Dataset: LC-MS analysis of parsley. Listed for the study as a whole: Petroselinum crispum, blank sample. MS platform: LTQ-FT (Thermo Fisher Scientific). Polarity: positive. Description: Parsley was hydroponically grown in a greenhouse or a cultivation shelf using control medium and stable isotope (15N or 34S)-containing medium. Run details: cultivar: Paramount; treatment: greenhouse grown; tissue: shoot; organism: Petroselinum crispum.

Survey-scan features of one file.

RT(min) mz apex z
75.77 1343.8811 2.8e4 -
75.77 505.2989 2.8e4 -
75.77 518.4639 2.7e4 -
75.80 735.1904 9.2e4 2
75.80 526.1813 8.2e4 -
75.80 581.5663 7.5e4 -
75.80 480.4274 5.3e4 -
75.80 613.8766 5.3e4 -
75.80 736.6417 5.1e4 -
75.80 964.8278 5.1e4 -
75.80 614.7414 4.8e4 -
75.80 967.4232 4.7e4 -
75.80 612.6468 4.5e4 -
75.80 552.4901 4.4e4 -
75.80 592.6504 4.4e4 -
75.80 478.1077 4.4e4 2
75.80 690.6073 4.2e4 -
75.80 517.7174 4.1e4 -
75.80 959.6781 4.1e4 -
75.80 516.9731 3.9e4 -
75.80 441.9930 3.8e4 -
75.80 849.9680 3.0e4 -
75.80 409.2522 2.9e4 -
75.84 600.1347 1.1e5 2
75.84 843.0979 6.0e4 -
75.84 581.5732 4.8e4 -
75.84 183.0861 4.6e4 -
75.84 962.2461 4.2e4 -
75.84 748.6438 3.8e4 -
75.84 509.2571 3.8e4 -
75.84 480.4431 3.6e4 -
75.84 677.0235 3.5e4 -
75.84 599.6359 3.0e4 -
75.84 518.8378 3.0e4 -
75.84 846.0733 2.8e4 -
75.84 519.2123 2.8e4 -
75.84 847.0698 2.8e4 -
75.84 203.0337 2.7e4 -
75.86 660.3949 7.2e4 1
75.86 649.9890 4.6e4 -
